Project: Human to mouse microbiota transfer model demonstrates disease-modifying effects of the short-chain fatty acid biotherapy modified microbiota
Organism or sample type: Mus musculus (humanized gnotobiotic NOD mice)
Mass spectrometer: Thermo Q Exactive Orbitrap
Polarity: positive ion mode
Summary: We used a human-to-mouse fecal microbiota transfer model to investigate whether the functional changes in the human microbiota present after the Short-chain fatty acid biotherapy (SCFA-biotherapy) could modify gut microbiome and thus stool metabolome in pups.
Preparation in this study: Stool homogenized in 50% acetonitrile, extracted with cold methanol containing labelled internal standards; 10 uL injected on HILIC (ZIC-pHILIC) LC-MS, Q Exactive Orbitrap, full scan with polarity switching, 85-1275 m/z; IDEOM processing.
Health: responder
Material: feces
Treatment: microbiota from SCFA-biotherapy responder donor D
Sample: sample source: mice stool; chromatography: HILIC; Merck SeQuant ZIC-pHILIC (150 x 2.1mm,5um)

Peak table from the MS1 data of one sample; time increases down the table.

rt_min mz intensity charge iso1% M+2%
13.50 187.0720 2.1e6 - - -
13.50 112.0395 1.9e6 - - -
13.50 314.1713 1.8e6 - - -
13.50 149.1289 1.7e6 - - -
13.51 296.1609 4.3e6 - - -
13.51 260.1611 1.5e6 - - -
13.51 324.1896 1.3e6 - - -
13.51 379.1483 1.2e6 - - -
13.53 222.0978 5.2e6 - - -
13.53 273.1449 4.7e6 - - -
13.53 240.0978 2.8e6 - - -
13.53 122.0237 2.3e6 - - -
13.53 436.2410 1.7e6 - - -
13.54 228.0871 3.8e6 - - -
13.54 325.1761 3.8e6 - - -
13.54 397.2449 1.6e6 - - -
13.56 275.1607 3.6e6 - - -
13.56 272.1611 2.9e6 - - -
13.56 135.0556 2.8e6 - - -
13.56 158.0928 1.7e6 - - -
13.56 308.1203 1.7e6 - - -
13.56 363.1890 1.6e6 - - -
13.56 354.2028 1.3e6 - - -
13.57 364.1990 6.2e6 - - -
13.57 360.1661 2.5e6 - - -
13.57 441.2356 2.5e6 - - -
13.59 407.1665 4.4e6 1 20 -
13.59 361.1730 3.4e6 - - -
13.59 346.1974 2.2e6 - - -
13.62 357.1664 2.0e6 - - -
13.62 326.1315 1.3e6 - - -
13.62 202.1192 1.1e6 - - -
13.63 243.1456 2.8e6 - - -
13.63 377.1543 2.2e6 - - -
13.63 358.1622 1.4e6 - - -
13.65 168.0531 1.9e6 - - -
13.65 341.1846 1.8e6 - - -
13.65 168.0968 1.2e6 - - -
13.66 254.0777 2.9e6 - - -
13.66 360.0706 2.5e6 - - -
13.66 252.1449 1.3e6 - - -
13.66 399.1382 1.2e6 - - -
13.66 240.1431 1.1e6 - - -
13.68 162.6001 2.3e6 - - -
13.68 384.2132 1.9e6 - - -
13.68 118.0865 1.8e6 - - -
13.68 326.1717 1.7e6 - - -
13.68 353.1463 1.7e6 - - -
13.68 396.1885 1.3e6 - - -
13.68 335.1612 1.2e6 - - -
13.68 282.1452 1.2e6 - - -
13.69 164.0923 5.0e6 - - -
13.69 664.1166 1.2e6 - - -
13.71 248.1247 3.4e6 - - -
13.71 95.0602 2.1e6 - - -
13.71 307.0986 1.8e6 - - -
13.71 245.1249 1.6e6 - - -
13.71 190.1192 1.3e6 - - -
13.73 294.1818 1.9e6 - - -
13.73 378.1765 1.6e6 - - -
13.73 226.1080 1.3e6 - - -
13.73 276.1566 1.2e6 - - -
13.74 284.1445 2.1e6 - - -
13.74 212.0413 1.7e6 - - -
13.76 274.1042 5.8e6 - - -
13.76 458.1881 1.4e6 - - -
13.77 150.0765 4.7e6 - - -
13.77 169.0742 2.7e6 - - -
13.77 218.1141 2.6e6 - - -
13.77 398.2039 2.2e6 - - -
13.77 288.1213 2.1e6 - - -
13.77 168.0922 1.8e6 - - -
13.77 345.1785 1.5e6 - - -
13.77 327.1179 1.3e6 - - -
13.77 362.2081 1.3e6 - - -
13.77 308.1974 1.1e6 - - -
13.79 132.0658 4.1e6 - - -
13.79 205.1189 3.9e6 - - -
13.79 184.0723 2.4e6 - - -
13.79 252.0973 1.5e6 - - -
13.79 168.0889 1.5e6 - - -
13.79 370.1721 1.4e6 - - -
13.79 145.0975 1.2e6 - - -
13.80 168.0538 1.7e6 - - -
13.80 306.1376 1.1e6 - - -
13.83 121.0686 1.5e6 - - -
13.83 274.1277 1.5e6 - - -
13.83 383.1210 1.3e6 - - -
13.85 351.2285 1.3e6 - - -
13.86 476.2361 1.4e6 - - -
13.88 148.0972 4.2e6 - - -
13.88 257.1251 1.7e6 - - -
13.88 227.0751 1.5e6 - - -
13.88 227.1028 1.1e6 - - -
13.89 316.1507 5.9e6 - - -
13.89 283.1643 3.3e6 - - -
13.89 227.1397 2.7e6 - - -
13.89 132.1022 1.9e6 - - -
13.89 187.1083 1.8e6 - - -
13.89 304.1383 1.3e6 - - -
13.89 309.1816 1.3e6 - - -
13.91 192.0872 4.0e6 - - -
13.91 173.0927 3.2e6 - - -
13.91 226.0828 2.9e6 - - -
13.91 274.1882 2.1e6 - - -
13.91 277.1039 1.9e6 - - -
13.91 145.1088 1.2e6 - - -
13.92 230.1140 6.0e6 - - -
13.92 178.1079 1.7e6 - - -
13.92 220.1298 1.7e6 - - -
13.92 344.1555 1.2e6 - - -
13.94 313.1761 4.0e6 - - -
13.94 329.1309 2.5e6 - - -
13.94 308.1545 2.0e6 - - -
13.94 294.1059 2.0e6 - - -
13.94 191.1033 1.8e6 - - -
13.95 322.1767 6.0e6 - - -
13.95 208.6113 2.6e6 - - -
13.95 403.1957 1.8e6 - - -
13.95 229.0822 1.8e6 - - -
13.95 260.0770 1.5e6 - - -
13.95 470.1874 1.5e6 - - -
13.95 326.1456 1.2e6 - - -
13.97 417.1994 4.8e6 - - -
13.97 286.1765 2.8e6 - - -
13.97 226.1191 1.2e6 - - -
13.98 250.1291 4.3e6 - - -
13.98 258.1333 3.7e6 - - -
13.98 90.0551 3.6e6 - - -
13.98 278.0641 3.2e6 - - -
13.98 324.1299 2.1e6 - - -
13.98 205.0690 2.0e6 - - -
13.98 300.1923 1.8e6 - - -
14.00 217.6165 1.4e6 - - -
14.01 162.1130 2.4e6 - - -
14.03 188.1035 1.9e6 - - -
14.03 434.2257 1.9e6 - - -
14.03 312.1557 1.5e6 - - -
14.03 177.0956 1.3e6 - - -
14.04 393.1508 2.4e6 - - -
14.04 387.1895 1.7e6 - - -
14.04 292.1669 1.3e6 - - -
14.06 373.1732 4.1e6 - - -
14.06 204.0985 2.6e6 - - -
14.06 369.1885 2.2e6 - - -
14.06 406.2190 1.6e6 - - -
14.06 308.1606 1.5e6 - - -
14.06 368.1539 1.1e6 - - -
14.07 238.0716 5.7e6 - - -
14.07 178.0716 2.0e6 - - -
14.07 206.0860 1.2e6 - - -
14.07 284.1607 1.2e6 - - -
14.09 280.0923 5.5e6 1 10 -
14.09 227.0645 1.4e6 - - -
14.09 314.1243 1.3e6 - - -
14.09 347.1811 1.3e6 - - -
14.09 399.1895 1.2e6 - - -
14.11 236.1134 5.4e6 - - -
14.11 130.0977 3.2e6 - - -
14.11 261.1449 3.0e6 - - -
14.11 215.0533 2.7e6 - - -
14.12 234.0978 4.5e6 - - -
14.12 294.1670 1.8e6 - - -
14.12 390.2005 1.6e6 - - -
14.12 319.1628 1.4e6 - - -
14.14 382.1975 1.3e6 - - -
14.15 209.0927 6.3e6 - - -
14.15 214.1192 1.2e6 - - -
14.17 246.1089 3.0e6 - - -
14.17 329.2552 2.4e6 - - -
14.17 245.0754 1.4e6 - - -
14.18 276.1924 5.2e6 1 15 -
14.18 223.0928 2.1e6 - - -
14.18 313.1378 1.9e6 - - -
14.18 238.0924 1.9e6 - - -
14.18 278.0876 1.7e6 - - -
14.18 353.1713 1.3e6 - - -
14.20 233.0638 1.4e6 - - -
14.20 474.1740 1.3e6 - - -
14.21 343.1493 2.0e6 - - -
14.23 232.0822 4.4e6 - - -
14.23 180.0871 4.0e6 - - -
14.23 331.0453 1.2e6 - - -
14.24 88.0393 2.6e6 - - -
14.24 233.1137 2.5e6 - - -
14.24 341.1699 1.9e6 - - -
14.24 241.1188 1.7e6 - - -
14.26 263.1242 3.0e6 - - -
14.26 214.0914 1.5e6 - - -
14.27 174.0878 4.4e6 - - -
14.27 210.0977 3.7e6 - - -
14.27 154.0979 2.3e6 - - -
14.29 308.1343 4.5e6 - - -
14.29 394.2101 2.3e6 - - -
14.29 148.0391 1.3e6 - - -
14.29 254.1505 1.3e6 - - -
14.29 430.1844 1.3e6 - - -
14.30 220.0821 4.3e6 - - -
14.30 271.1290 4.2e6 - - -
14.30 321.1296 4.1e6 - - -
